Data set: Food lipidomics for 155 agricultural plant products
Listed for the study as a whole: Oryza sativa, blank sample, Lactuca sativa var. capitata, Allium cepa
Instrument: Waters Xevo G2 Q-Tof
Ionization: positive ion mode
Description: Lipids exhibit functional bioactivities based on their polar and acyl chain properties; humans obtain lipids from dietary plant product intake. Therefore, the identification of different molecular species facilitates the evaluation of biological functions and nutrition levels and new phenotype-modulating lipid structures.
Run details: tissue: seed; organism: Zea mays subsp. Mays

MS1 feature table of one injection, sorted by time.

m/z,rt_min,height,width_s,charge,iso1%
269.2478,6.91,7.2e2,23,-,-
241.1474,6.91,5.9e2,14,-,-
1026.8158,6.92,1.5e3,6,1,49
909.6906,6.92,1.3e3,9,-,-
197.1177,6.92,8.4e2,6,-,-
1028.8360,6.92,5.9e2,6,-,-
936.6986,6.94,1.6e3,3,1,65
957.8067,6.94,1.1e3,5,-,-
914.6674,6.94,7.7e2,8,-,-
428.3795,6.94,5.5e2,9,-,-
936.7205,6.95,1.5e3,9,-,-
269.1783,6.95,9.1e2,10,-,-
201.1125,6.97,6.5e2,55,-,-
449.3452,6.97,6.5e2,13,-,-
167.1072,6.97,6.4e2,22,-,-
171.0998,6.97,5.9e2,21,-,-
444.3865,6.97,5.6e2,9,-,-
420.3196,6.98,1.6e3,11,-,-
903.7603,6.98,8.8e2,9,-,-
261.1478,6.98,8.1e2,5,-,-
225.1105,6.98,7.1e2,11,-,-
927.7803,6.99,1.1e3,10,-,-
188.9582,7.01,1.7e3,88,-,-
893.7699,7.01,1.5e3,7,-,-
427.3726,7.01,1.2e3,16,-,-
171.1462,7.01,1.0e3,9,-,-
904.7901,7.01,9.4e2,6,-,-
1057.7731,7.01,6.8e2,9,-,-
1052.8298,7.03,2.0e3,7,1,55
880.7568,7.03,1.7e3,6,-,-
834.7144,7.03,8.8e2,7,-,-
267.1529,7.03,8.7e2,11,-,-
517.2968,7.03,6.4e2,12,-,-
155.1032,7.03,6.1e2,12,-,-
182.1917,7.03,5.7e2,11,-,-
670.6265,7.05,1.2e3,9,-,-
758.5680,7.05,1.0e3,12,-,-
873.7552,7.05,7.5e2,5,-,-
187.1249,7.05,6.8e2,11,-,-
117.0908,7.05,6.0e2,44,-,-
130.1611,7.05,5.6e2,28,-,-
905.7929,7.07,1.1e3,13,-,-
139.0753,7.07,6.6e2,6,-,-
717.5332,7.07,6.2e2,7,-,-
293.1796,7.07,6.2e2,13,-,-
691.5094,7.09,1.3e3,43,1,51
908.2621,7.09,1.0e3,5,-,-
920.7940,7.09,1.0e3,8,-,-
420.3142,7.09,9.8e2,10,-,-
269.2437,7.09,8.3e2,10,-,-
255.1592,7.09,6.9e2,6,-,-
860.7449,7.11,1.5e3,6,-,-
900.7640,7.11,1.3e3,14,1,46
338.3465,7.11,8.8e2,5,-,-
444.4067,7.11,7.4e2,20,-,-
942.8084,7.13,1.7e3,9,1,41
698.6421,7.13,9.0e2,9,-,-
714.5296,7.13,8.2e2,12,-,-
114.0908,7.13,5.5e2,14,-,-
905.7703,7.15,1.3e3,10,-,-
399.3490,7.15,1.1e3,8,-,-
856.7493,7.15,1.0e3,9,-,-
207.1605,7.15,7.9e2,10,-,-
695.4639,7.15,7.6e2,23,-,-
719.4638,7.15,6.2e2,46,-,-
917.6933,7.18,1.3e3,10,-,-
229.1476,7.18,1.0e3,9,-,-
874.7525,7.18,9.0e2,8,-,-
724.6553,7.18,8.2e2,8,-,-
933.6953,7.18,6.9e2,7,-,-
449.3373,7.18,5.4e2,16,-,-
927.7813,7.21,1.5e3,8,-,-
716.5192,7.21,1.3e3,32,-,-
193.1437,7.21,1.0e3,38,-,-
151.0963,7.24,9.2e2,20,-,-
724.6827,7.24,8.8e2,9,-,-
867.7757,7.25,1.2e3,4,-,-
213.1161,7.25,7.3e2,19,-,-
893.6923,7.25,6.1e2,8,-,-
251.1861,7.28,2.1e3,19,-,-
227.1292,7.28,1.2e3,26,-,-
680.6981,7.28,8.7e2,8,-,-
255.1579,7.28,7.6e2,5,-,-
267.1420,7.28,5.9e2,17,-,-
101.0598,7.31,8.1e2,10,-,-
197.1176,7.31,5.7e2,22,-,-
717.5322,7.34,7.2e2,12,-,-
246.1709,7.34,5.5e2,9,-,-
934.8051,7.37,1.4e3,10,-,-
940.7658,7.37,1.0e3,17,-,-
949.7804,7.37,6.3e2,8,-,-
907.8096,7.37,5.6e2,11,-,-
932.8139,7.40,1.8e3,13,-,-
902.7855,7.40,1.4e3,11,1,69
901.7801,7.40,1.4e3,10,-,-
883.7696,7.40,1.2e3,10,-,-
245.1343,7.40,6.3e2,12,-,-
932.8294,7.43,1.2e3,13,-,-
909.6915,7.43,7.8e2,11,-,-
338.3409,7.43,6.7e2,22,-,-
